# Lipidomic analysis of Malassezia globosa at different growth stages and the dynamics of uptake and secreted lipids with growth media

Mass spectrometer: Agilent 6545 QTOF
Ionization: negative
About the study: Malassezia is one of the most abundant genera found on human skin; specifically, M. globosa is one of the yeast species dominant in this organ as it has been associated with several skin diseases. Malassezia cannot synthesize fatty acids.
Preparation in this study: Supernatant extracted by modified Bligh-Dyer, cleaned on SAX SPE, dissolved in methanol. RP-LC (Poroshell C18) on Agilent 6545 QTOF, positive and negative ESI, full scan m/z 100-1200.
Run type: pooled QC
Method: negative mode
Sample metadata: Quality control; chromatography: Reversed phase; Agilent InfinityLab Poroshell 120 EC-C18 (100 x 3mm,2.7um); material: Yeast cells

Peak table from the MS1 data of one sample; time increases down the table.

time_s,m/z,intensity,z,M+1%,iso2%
1211,490.318,1.2e3,-,-,-
1212,1359.326,1.1e3,-,-,-
1212,102.005,1.1e3,-,-,-
1212,219.029,1.1e3,-,-,-
1213,1441.191,1.5e3,-,-,-
1213,461.330,1.2e3,-,-,-
1213,1443.189,1.1e3,-,-,-
1214,218.929,1.7e3,-,-,-
1214,235.022,1.1e3,-,-,-
1215,1218.135,1.5e3,-,-,-
1215,118.997,1.1e3,-,-,-
1215,175.003,2.0e3,-,-,-
1215,1440.191,1.3e3,-,-,-
1216,206.014,1.3e3,-,-,-
1216,149.005,1.1e3,-,-,-
1216,157.014,2.0e3,-,-,-
1216,1442.188,1.4e3,-,-,-
1216,191.016,2.0e3,-,-,-
1218,156.013,1.4e3,-,-,-
1218,234.026,1.2e3,-,-,-
1219,157.015,1.5e3,-,-,-
1219,461.311,3.1e3,-,-,-
1219,174.007,2.1e3,-,-,-
1219,204.018,1.9e3,-,-,-
1220,207.011,1.3e3,-,-,-
1221,1522.362,2.2e3,-,-,-
1221,1500.164,1.6e3,-,-,-
1221,825.630,1.4e3,-,-,-
1221,490.322,1.1e3,-,-,-
1221,1453.373,1.7e3,1,107,108
1222,462.313,1.2e3,-,-,-
1223,163.003,1.5e3,-,-,-
1224,139.007,1.7e3,-,-,-
1225,755.626,1.4e3,-,-,-
1225,265.148,1.7e3,-,-,-
1226,248.970,1.4e3,-,-,-
1227,1381.318,2.4e3,1,90,-
1227,335.012,1.4e3,-,-,-
1227,1495.312,1.6e3,-,-,-
1227,157.012,1.4e3,-,-,-
1228,1379.318,2.0e3,1,106,-
1228,371.067,1.5e3,-,-,-
1228,116.928,1.3e3,-,-,-
1228,217.012,1.1e3,-,-,-
1228,104.997,1.7e3,-,-,-
1228,1493.312,1.6e3,1,126,-
1229,1496.310,1.5e3,1,79,45
1229,565.380,1.4e3,-,-,-
1229,146.012,1.5e3,-,-,-
1229,1219.135,1.2e3,-,-,-
1229,415.319,1.9e3,-,-,-
1229,134.894,1.6e3,-,-,-
1230,173.006,1.0e3,-,-,-
1231,452.296,1.5e3,-,-,-
1232,490.317,1.1e3,-,-,-
1232,337.206,1.9e3,-,-,-
1232,240.062,1.6e3,-,-,-
1233,166.042,1.7e3,-,-,-
1233,1715.405,1.3e3,1,79,-
1234,167.038,1.4e3,-,-,-
1234,314.079,3.4e3,-,-,-
1234,224.029,1.8e3,-,-,-
1234,315.077,1.8e3,-,-,-
1234,1772.397,1.5e3,1,81,84
1234,1642.401,1.2e3,1,161,-
1234,944.701,2.3e3,-,-,-
1234,1684.399,2.2e3,-,-,-
1234,447.315,1.3e3,-,-,-
1234,1742.399,1.2e3,1,99,100
1235,944.697,2.7e3,2,182,-
1235,149.010,2.6e3,-,-,-
1235,297.048,2.1e3,-,-,-
1235,1617.406,1.9e3,1,157,-
1235,218.053,1.4e3,-,-,-
1235,204.000,1.3e3,-,-,-
1235,219.049,2.4e3,-,-,-
1235,225.027,1.7e3,-,-,-
1235,948.197,1.4e3,-,-,-
1235,291.052,1.4e3,-,-,-
1235,429.269,1.3e3,-,-,-
1235,1636.395,1.1e3,1,79,72
1235,1439.191,1.1e3,-,-,-
1235,233.009,2.5e3,-,-,-
1235,204.997,2.5e3,-,-,-
1235,1771.397,1.5e3,-,-,-
1236,186.007,2.5e3,-,-,-
1236,232.013,1.9e3,-,-,-
1236,115.001,1.3e3,-,-,-
1236,105.017,1.1e3,-,-,-
1236,457.300,1.6e3,-,-,-
1237,290.054,1.3e3,-,-,-
1238,813.601,1.1e3,1,54,-
1238,187.003,2.7e3,-,-,-
1238,783.566,1.1e3,-,-,-
1239,231.016,1.2e3,-,-,-
1239,381.233,1.1e3,-,-,-
1241,543.317,1.1e3,-,-,-
1242,112.007,1.1e3,-,-,-
1247,415.314,1.8e3,-,-,-
1247,218.928,1.6e3,-,-,-
